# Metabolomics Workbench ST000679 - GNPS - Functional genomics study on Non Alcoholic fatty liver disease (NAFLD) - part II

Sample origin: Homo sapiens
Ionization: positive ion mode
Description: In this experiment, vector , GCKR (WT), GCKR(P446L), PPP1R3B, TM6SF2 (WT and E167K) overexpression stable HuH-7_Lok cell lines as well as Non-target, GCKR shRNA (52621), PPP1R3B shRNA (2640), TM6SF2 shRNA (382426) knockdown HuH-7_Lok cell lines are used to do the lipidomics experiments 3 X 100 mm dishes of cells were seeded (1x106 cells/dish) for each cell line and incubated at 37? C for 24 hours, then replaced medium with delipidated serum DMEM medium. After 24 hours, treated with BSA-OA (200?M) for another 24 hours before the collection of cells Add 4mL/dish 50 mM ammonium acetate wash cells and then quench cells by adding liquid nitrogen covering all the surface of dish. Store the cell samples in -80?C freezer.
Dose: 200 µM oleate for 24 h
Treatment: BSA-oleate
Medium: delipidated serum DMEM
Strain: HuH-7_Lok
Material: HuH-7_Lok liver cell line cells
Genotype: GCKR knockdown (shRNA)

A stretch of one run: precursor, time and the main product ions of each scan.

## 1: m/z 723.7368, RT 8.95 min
mass/charge | intensity
424.3644 | 999
688.6230 | 670
423.3619 | 589
663.4495 | 376
632.6364 | 192
341.2984 | 128
245.1891 | 125
422.3739 | 108
706.6215 | 97
607.3859 | 97
177.1641 | 96
706.6436 | 95
340.2932 | 90
551.3301 | 74
246.1909 | 71
217.1940 | 62
406.3581 | 61
189.1633 | 59
203.1798 | 59
342.3027 | 57
121.1001 | 57
706.4944 | 55
149.1321 | 54
650.6368 | 50
178.1653 | 49
135.1185 | 48
215.1794 | 47
299.2353 | 43

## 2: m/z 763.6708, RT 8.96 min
mass/charge | intensity
763.6683 | 999
59.0628 | 68
184.0728 | 21
728.6466 | 20
88.1117 | 20
658.6478 | 18
746.6811 | 12
676.6498 | 9
185.0741 | 8
447.3334 | 5

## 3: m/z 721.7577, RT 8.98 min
mass/charge | intensity
686.6173 | 999
422.3714 | 274
339.2891 | 225
421.3672 | 196
340.2936 | 185
704.6287 | 177
450.4016 | 50
604.5410 | 32

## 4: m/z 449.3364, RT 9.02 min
mass/charge | intensity
449.3352 | 999
59.0629 | 563
171.1476 | 18

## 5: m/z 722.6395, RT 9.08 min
mass/charge | intensity
722.6365 | 999
423.3497 | 630
603.5348 | 335
687.6186 | 171
705.6221 | 57
451.3802 | 33
59.0630 | 32
245.1884 | 29
522.5277 | 25

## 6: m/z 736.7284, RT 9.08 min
mass/charge | intensity
701.5649 | 999
701.5941 | 971
701.6250 | 883
431.2849 | 857
719.5047 | 698
467.4017 | 686
466.3944 | 616
719.5934 | 570
465.3900 | 494
683.5668 | 469
179.0010 | 443
635.6505 | 316
519.4355 | 295
719.5308 | 263
387.3551 | 255
59.0629 | 247
436.3459 | 235
435.3445 | 231
184.0716 | 227
437.3520 | 217
520.4445 | 197
464.3869 | 196
369.3459 | 192
88.1126 | 190
386.3451 | 187
673.6833 | 179
411.3487 | 175
449.2978 | 165

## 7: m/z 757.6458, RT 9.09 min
mass/charge | intensity
757.6468 | 999
604.5355 | 182
458.3361 | 130
675.6452 | 91
457.3246 | 40
603.5336 | 31
457.3511 | 23
503.1183 | 23
184.0757 | 19
670.6010 | 18
672.6038 | 17
59.0620 | 16
384.3230 | 16
369.3512 | 16
616.5250 | 14
755.2725 | 11
699.6650 | 11
604.5048 | 10
739.7196 | 7
675.6911 | 7
59.0698 | 7
184.0897 | 6

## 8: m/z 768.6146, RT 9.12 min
mass/charge | intensity
627.5325 | 999
686.6492 | 148
341.3044 | 59
88.1135 | 53
417.3017 | 53
629.5561 | 51
339.2922 | 37

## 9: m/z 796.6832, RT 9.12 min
mass/charge | intensity
796.6854 | 999
779.6517 | 369
761.6497 | 356
423.3770 | 79
655.5704 | 57
473.4060 | 57
745.5009 | 52
339.2955 | 47
473.3835 | 43
369.3562 | 42
493.1995 | 36
655.5551 | 34
419.3593 | 34
523.4635 | 34
391.3127 | 33
497.3502 | 31
778.7141 | 29
524.4787 | 27
184.0727 | 26
417.3405 | 25
369.3318 | 24
495.4015 | 23
747.4794 | 22
341.2802 | 20
445.3324 | 20
763.5396 | 19
551.5154 | 19
325.2903 | 19

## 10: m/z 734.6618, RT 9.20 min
mass/charge | intensity
699.6248 | 999
184.0733 | 326
717.6441 | 155
465.3951 | 128
435.3865 | 125
339.2881 | 113
449.3999 | 103
437.3999 | 80
411.3423 | 67
337.2738 | 66
325.2723 | 63
409.3611 | 51
629.5564 | 50
351.2855 | 45
385.3439 | 41
421.3829 | 36
373.3465 | 34
423.3794 | 33

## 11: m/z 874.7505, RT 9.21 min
mass/charge | intensity
874.7525 | 999
575.4933 | 239
839.7173 | 118
603.5341 | 114
577.4990 | 62
601.5164 | 53
857.7264 | 46
589.5143 | 42
605.5189 | 38
573.4875 | 31
563.4944 | 31
551.4687 | 27
591.5322 | 26
856.7426 | 20
604.5280 | 19
549.4834 | 19
574.4886 | 18
576.5014 | 15
184.0730 | 15
587.4890 | 13
602.5213 | 11
339.2898 | 10
565.4762 | 10
856.7772 | 10
561.4972 | 9
547.4708 | 9
589.4603 | 8
557.4637 | 8

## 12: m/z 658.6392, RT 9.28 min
mass/charge | intensity
640.6284 | 999
658.6450 | 288
360.3505 | 172

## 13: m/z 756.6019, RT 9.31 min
mass/charge | intensity
738.7133 | 999
372.3605 | 233
696.5853 | 164
264.2689 | 161
474.4676 | 131
337.2424 | 96
184.0730 | 95
236.2365 | 83
720.7130 | 71
502.4911 | 52
374.3756 | 46
573.4812 | 42
615.5653 | 34
450.4039 | 33

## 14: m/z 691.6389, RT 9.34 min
mass/charge | intensity
413.2662 | 999
301.1401 | 316
409.3812 | 35

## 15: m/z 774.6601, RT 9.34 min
mass/charge | intensity
774.6651 | 999
756.7193 | 955
505.4287 | 143
264.2678 | 132
522.5239 | 124
451.3796 | 78
474.4664 | 71
502.4912 | 70
236.2368 | 65
520.5130 | 45
503.3983 | 42
519.4378 | 41
757.6567 | 38
184.0716 | 36
507.4420 | 34
494.4952 | 31
739.6432 | 30

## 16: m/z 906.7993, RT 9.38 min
mass/charge | intensity
906.7873 | 999
589.5189 | 114
603.5297 | 110
871.7634 | 102
889.7795 | 48
577.5179 | 19
575.5061 | 18
59.0625 | 16
617.5399 | 15
355.0684 | 15
605.5443 | 14
607.5146 | 13
604.5356 | 12
599.4974 | 12
429.0861 | 11
591.5237 | 11
606.5202 | 9
588.5125 | 9
339.2852 | 8
895.7322 | 7
903.8756 | 7
551.4995 | 7
624.4939 | 6
601.5140 | 6
221.0801 | 6
607.5432 | 6
430.0836 | 6
870.7746 | 5

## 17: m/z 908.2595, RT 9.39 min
mass/charge | intensity
908.2545 | 999
577.5220 | 88
429.0866 | 69
431.0880 | 59
601.5198 | 54
355.0699 | 54
575.5057 | 41
857.7581 | 41
430.0919 | 34
357.0680 | 28
341.0167 | 28
617.5091 | 27
356.0694 | 23
281.0500 | 22
591.4946 | 21
590.5162 | 20
625.5153 | 19
603.5357 | 19
221.0834 | 19
872.7812 | 15
890.7827 | 14
891.2252 | 14
604.5285 | 14
589.5016 | 14
343.0138 | 14
503.0972 | 14
59.0629 | 13
891.2026 | 13

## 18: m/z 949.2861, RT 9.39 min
mass/charge | intensity
949.2852 | 999
59.0621 | 37
867.6985 | 30
602.5286 | 15
932.7735 | 9
931.7435 | 9
897.7610 | 9
888.7380 | 9
946.2777 | 7
593.5201 | 6
578.5287 | 6

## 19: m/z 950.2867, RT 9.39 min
mass/charge | intensity
950.2855 | 999
59.0630 | 41
933.7846 | 30
601.5157 | 20
932.7864 | 20
868.6987 | 19
890.6189 | 14
184.0698 | 9
102.1302 | 7

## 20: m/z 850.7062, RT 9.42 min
mass/charge | intensity
577.5130 | 999
551.4671 | 831
603.5349 | 292
815.6727 | 139
563.4957 | 136
591.5112 | 124
578.5226 | 103
832.7522 | 101
833.7141 | 96
549.4860 | 87
522.5219 | 78
799.6267 | 76
550.4907 | 67
565.4866 | 52
576.5118 | 49
579.5044 | 39

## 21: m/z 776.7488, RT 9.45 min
mass/charge | intensity
776.7413 | 999
522.5216 | 364
758.7361 | 280
505.4228 | 268
494.4898 | 267
477.3926 | 256
479.4095 | 181
533.4570 | 132
540.5334 | 111
491.4104 | 107
575.4992 | 104
519.4393 | 90
603.5336 | 90
589.5176 | 87
561.4890 | 85
759.6572 | 84
507.4388 | 82
573.4886 | 77
512.5001 | 66
741.6658 | 64
547.4715 | 63
520.5068 | 62
601.5256 | 47
535.4789 | 44
545.4539 | 39
476.4811 | 38
493.4251 | 37
284.2957 | 35

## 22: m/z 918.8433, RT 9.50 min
mass/charge | intensity
883.7714 | 999
601.5173 | 631
603.5325 | 406
629.5476 | 131
619.5262 | 125
575.5001 | 111
901.7814 | 103
865.7613 | 87
577.5161 | 62
339.2886 | 36
605.5383 | 31

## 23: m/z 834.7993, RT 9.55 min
mass/charge | intensity
549.4885 | 999
575.5020 | 487
817.7471 | 348
535.4903 | 220
521.4547 | 200
88.1124 | 184
547.4705 | 166
603.5366 | 125
534.4871 | 117
577.5200 | 94
551.4981 | 60
535.4373 | 50
561.4510 | 39
339.2925 | 35
589.4857 | 35

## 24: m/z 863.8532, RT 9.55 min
mass/charge | intensity
863.8563 | 999
604.5346 | 633
564.4742 | 231
846.7263 | 173
603.5315 | 161
550.4931 | 132
577.5199 | 128
576.5050 | 122
563.4726 | 115
578.5245 | 107
88.1128 | 105
781.6313 | 72
575.4973 | 63
591.5369 | 63
197.0796 | 60
776.7427 | 59
549.4834 | 58
591.4943 | 53
565.4843 | 46
590.4987 | 42
574.4885 | 41
339.2946 | 37
546.4615 | 37
564.5164 | 36
758.7438 | 33
828.7054 | 30
592.5230 | 29
563.5154 | 27

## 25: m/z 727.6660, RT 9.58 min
mass/charge | intensity
727.6630 | 999
692.6539 | 275
482.4258 | 150
454.4000 | 119
453.4055 | 106
510.4567 | 106
496.4427 | 103
481.4248 | 80
314.2774 | 57
468.4108 | 56
524.4734 | 56
495.4359 | 51
509.4566 | 48
538.4929 | 41
315.2853 | 31
467.4058 | 30
710.6660 | 25
452.4172 | 24
686.4312 | 23
313.2708 | 20
454.4388 | 18
451.4147 | 17
523.4770 | 17
316.2752 | 15
710.6996 | 11
691.6338 | 11
95.0873 | 10
725.3633 | 9

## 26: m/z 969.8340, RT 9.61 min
mass/charge | intensity
969.8258 | 999
934.7872 | 329
909.6685 | 212
952.7965 | 36
628.5412 | 31
670.5536 | 24
656.5671 | 21
630.5530 | 20
652.5372 | 17
627.5266 | 17
604.5421 | 16
654.5522 | 16
618.5209 | 15
916.7790 | 14
339.2903 | 14
629.5468 | 14
887.6838 | 13
646.5546 | 12
680.5720 | 12
669.5430 | 11

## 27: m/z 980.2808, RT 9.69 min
mass/charge | intensity
980.2786 | 999
429.0871 | 119
503.1069 | 80
281.0509 | 62
355.0699 | 59
341.0170 | 37
221.0831 | 28
963.2607 | 23
657.5175 | 16
207.0364 | 16
415.0432 | 15
963.8480 | 14
629.5615 | 11
945.7744 | 10
295.0970 | 10
947.7867 | 9
415.0263 | 9
822.6425 | 8
489.0606 | 8
895.6528 | 8
947.7535 | 8
898.7623 | 7
369.1323 | 7
725.1642 | 7
962.8273 | 6
945.8119 | 6
963.2207 | 6
266.9934 | 6

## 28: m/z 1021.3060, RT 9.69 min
mass/charge | intensity
1021.2955 | 999
59.0637 | 23
697.5739 | 8
986.8481 | 7
795.6497 | 6

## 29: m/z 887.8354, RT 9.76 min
mass/charge | intensity
576.5051 | 999
604.5368 | 820
870.7272 | 620
575.5029 | 478
603.5336 | 378
88.1125 | 206
852.7177 | 200
578.5217 | 182
602.5208 | 182
588.4706 | 145
574.4931 | 137
339.2881 | 123
601.5192 | 97
340.2910 | 96
786.7661 | 93
577.5156 | 91
587.4680 | 72
628.5438 | 70
573.4824 | 64
600.4995 | 62
616.4974 | 55
311.2585 | 47
564.4731 | 35
570.4474 | 34
630.5519 | 31

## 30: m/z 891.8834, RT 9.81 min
mass/charge | intensity
891.8806 | 999
578.5192 | 152
88.1133 | 126
804.7751 | 107
547.4691 | 105
577.5210 | 71
592.4967 | 61
604.5411 | 53
874.7510 | 53
621.4846 | 49
622.4912 | 33
603.5404 | 31
546.4597 | 30
591.4984 | 25
618.5203 | 24
809.6490 | 23
574.4894 | 23
576.5056 | 20
875.6977 | 16
575.5030 | 14
544.4432 | 13
620.5378 | 12
522.5215 | 12
619.5414 | 11
602.5143 | 11
550.4971 | 11
856.7531 | 11
545.4483 | 10

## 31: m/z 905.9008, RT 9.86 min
mass/charge | intensity
905.8923 | 999
823.6726 | 861
560.4742 | 362
604.5372 | 355
847.6799 | 248
605.5408 | 241
606.5294 | 225
559.4687 | 217
603.5363 | 196
602.5175 | 120
636.5061 | 119
650.5271 | 77
635.4949 | 76
88.1125 | 72
578.5261 | 71
620.4788 | 70
887.7972 | 64
888.7537 | 64
102.1259 | 64
888.7111 | 63
632.5576 | 60
596.4738 | 55
897.7047 | 54
636.4826 | 49
619.4890 | 49
577.5224 | 46
595.4657 | 46
592.5334 | 44

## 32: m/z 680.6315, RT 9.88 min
mass/charge | intensity
663.4508 | 999
680.6343 | 368
607.3882 | 341
551.3277 | 221
495.2660 | 209
409.3831 | 160
439.2044 | 69

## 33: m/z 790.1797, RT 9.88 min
mass/charge | intensity
521.4551 | 999
547.4672 | 305
605.5546 | 169
545.4542 | 146
519.4506 | 136
184.0753 | 112
519.4249 | 110
649.5031 | 98
573.4862 | 94
517.4262 | 91
491.4019 | 85
575.5103 | 66
493.4337 | 65
523.4523 | 56
788.1716 | 43
773.6506 | 38
573.5126 | 37
549.4794 | 36
747.5122 | 34
732.5497 | 33
467.3967 | 33
575.4905 | 33

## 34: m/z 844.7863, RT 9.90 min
mass/charge | intensity
573.4864 | 999
547.4708 | 825
545.4559 | 621
575.4994 | 618
603.5336 | 425
601.5178 | 346
827.7097 | 324
574.4910 | 207
549.4861 | 161
339.2890 | 82
521.4503 | 81
577.5086 | 81
519.4404 | 80
546.4597 | 78
520.4435 | 67
572.4753 | 64
576.5071 | 57
571.4695 | 57
809.6990 | 55
311.2589 | 54
599.4992 | 49
562.5172 | 39
842.0378 | 35

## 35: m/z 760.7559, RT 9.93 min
mass/charge | intensity
742.7393 | 999
184.0730 | 782
760.7510 | 251
376.3923 | 198
374.3773 | 96
724.7315 | 70

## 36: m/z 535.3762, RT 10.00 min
mass/charge | intensity
535.3770 | 999
197.0806 | 226
191.1813 | 27
229.1918 | 27
169.0857 | 26
285.2484 | 26
465.2991 | 26
517.3865 | 21
503.3334 | 21
485.3332 | 21
441.3239 | 20
217.1937 | 19
325.2863 | 18
149.1326 | 17
439.2966 | 17
119.0897 | 15
177.1659 | 15
231.0975 | 14
95.0844 | 14
123.1188 | 13
269.2345 | 13
189.1647 | 13
181.0856 | 13
277.1439 | 11
265.2544 | 11
345.1904 | 10
121.1005 | 10
201.1645 | 10

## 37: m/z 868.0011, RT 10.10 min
mass/charge | intensity
552.5061 | 999
88.1129 | 921
599.5077 | 885
545.4565 | 735
595.4756 | 448
569.4643 | 438
550.4838 | 431
549.4871 | 430
521.4474 | 419
553.5236 | 378
551.4867 | 359
579.5180 | 350
547.4812 | 322
623.5143 | 305
597.4641 | 299
601.5024 | 262
546.4607 | 250
311.2619 | 243
523.4590 | 240
613.6240 | 227
598.5025 | 224
554.5110 | 216
579.5464 | 213
851.6872 | 201
233.1921 | 198
615.6187 | 187
551.5337 | 180
89.1130 | 179

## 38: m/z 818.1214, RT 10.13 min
mass/charge | intensity
549.4883 | 999
547.4731 | 350
573.4877 | 212
519.4435 | 179
575.5068 | 162
495.4427 | 133
545.4595 | 90
523.4872 | 67
545.4432 | 66
545.4769 | 61
801.6841 | 58
521.4471 | 38
551.5155 | 36

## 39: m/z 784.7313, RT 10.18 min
mass/charge | intensity
784.7314 | 999
511.4626 | 222
510.4624 | 202
539.4931 | 182
525.4789 | 165
184.0714 | 143
524.4819 | 130
538.4935 | 122
509.4647 | 88
553.5067 | 54
552.5053 | 49
497.4490 | 34
537.4724 | 31
496.4520 | 22
537.5005 | 20
566.5283 | 18
523.4620 | 18
523.4843 | 15
567.5209 | 15
551.5018 | 13
483.4138 | 12
567.5474 | 12
551.5429 | 9
581.5239 | 7
495.4257 | 7

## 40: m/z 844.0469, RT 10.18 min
mass/charge | intensity
575.5014 | 999
573.4879 | 365
545.4530 | 322
547.4684 | 150
521.4492 | 140
577.5063 | 95
571.4672 | 70
577.5308 | 70
827.7026 | 65
574.4962 | 57
313.2711 | 56
233.1946 | 46
601.5146 | 43
549.4857 | 40
523.4720 | 36
603.5376 | 33

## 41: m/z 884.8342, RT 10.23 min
mass/charge | intensity
561.4876 | 999
575.5036 | 786
615.5351 | 464
867.7440 | 444
585.4871 | 441
613.5202 | 423
563.5038 | 295
599.5029 | 247
587.5029 | 210
549.4875 | 181
573.4881 | 149
627.5331 | 137
611.5023 | 124
339.2895 | 115
625.5192 | 111
849.7322 | 93
589.5209 | 87
311.2578 | 81
559.4717 | 78
629.5504 | 76
289.2531 | 73
866.8345 | 68
601.5189 | 60
271.2418 | 57
275.2363 | 55
535.4708 | 54
547.4739 | 52
325.2742 | 49

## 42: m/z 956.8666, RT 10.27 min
mass/charge | intensity
956.8558 | 999
102.1282 | 353
88.1133 | 24

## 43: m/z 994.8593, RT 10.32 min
mass/charge | intensity
994.8633 | 999
603.5302 | 367
88.1124 | 104
977.8188 | 67
601.5143 | 37
649.5202 | 20
629.5530 | 19
695.5548 | 16

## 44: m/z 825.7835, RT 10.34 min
mass/charge | intensity
551.4937 | 999
552.4989 | 955
525.4782 | 552
550.4888 | 538
579.5226 | 511
580.5284 | 500
553.5097 | 464
526.4810 | 395
524.4717 | 364
554.5117 | 362
578.5214 | 224
549.4888 | 103
523.4673 | 87
314.2732 | 33

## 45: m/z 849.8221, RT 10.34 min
mass/charge | intensity
550.4890 | 999
549.4850 | 776
578.5193 | 733
576.5048 | 616
604.5364 | 569
577.5162 | 536
575.5012 | 445
603.5330 | 374
832.7466 | 212
551.5010 | 82
552.5091 | 60
847.0610 | 54
265.2523 | 53
339.2894 | 40
313.2737 | 40
524.4747 | 31

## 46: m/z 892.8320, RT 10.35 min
mass/charge | intensity
88.1129 | 999
579.5354 | 293
549.4844 | 127
577.5227 | 123
550.5048 | 95
587.4964 | 90
59.0626 | 87
857.6862 | 82
889.9228 | 81
550.4788 | 71
832.7610 | 68
827.6602 | 51
589.5263 | 51
575.4985 | 50
563.5146 | 48
832.7284 | 46
605.5582 | 42
604.5303 | 41
586.6027 | 41
576.5060 | 39
578.5202 | 38

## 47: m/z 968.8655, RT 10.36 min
mass/charge | intensity
968.8616 | 999
88.1126 | 155
575.5004 | 16
951.7938 | 14
577.5267 | 8
629.5481 | 8
951.8347 | 7
965.6668 | 7
965.7216 | 5
603.5463 | 5

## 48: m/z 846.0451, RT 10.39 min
mass/charge | intensity
577.5158 | 999
563.4991 | 481
547.4690 | 440
573.4852 | 390
575.5093 | 256
603.5258 | 237
576.4977 | 157
575.4854 | 136
591.5290 | 122
574.4929 | 120
576.5212 | 111
547.5001 | 111
523.4570 | 101
549.5060 | 92
549.4794 | 73
602.4914 | 64
603.5530 | 60
563.5327 | 58
601.5304 | 56
546.4469 | 51
265.2458 | 41
575.5312 | 39
604.5528 | 32

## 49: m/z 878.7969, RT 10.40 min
mass/charge | intensity
878.7963 | 999
578.5132 | 284
577.5095 | 215
579.5173 | 194
606.5435 | 164
605.5382 | 146
607.5465 | 116
576.5059 | 88
604.5333 | 81
580.5299 | 57
861.7653 | 54
581.5258 | 40
603.5275 | 33
575.5030 | 16
552.4955 | 14
551.4912 | 14
602.5209 | 9
340.2917 | 9

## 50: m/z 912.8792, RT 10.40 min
mass/charge | intensity
589.5190 | 999
603.5344 | 908
613.5185 | 885
895.7759 | 531
627.5348 | 322
641.5504 | 290
575.5032 | 289
615.5342 | 224
894.8629 | 209
339.2900 | 187
877.7640 | 110
601.5182 | 108
591.5334 | 93
587.5026 | 84
561.4877 | 80
639.5349 | 80
289.2522 | 68
275.2373 | 62
549.4854 | 58
325.2739 | 57
563.5005 | 53
577.5173 | 52
271.2419 | 51
625.5159 | 49
909.8823 | 43
257.2263 | 40
629.5485 | 37
612.6089 | 36

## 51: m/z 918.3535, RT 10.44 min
mass/charge | intensity
918.3505 | 999
613.8910 | 856
612.8835 | 113
614.8950 | 110
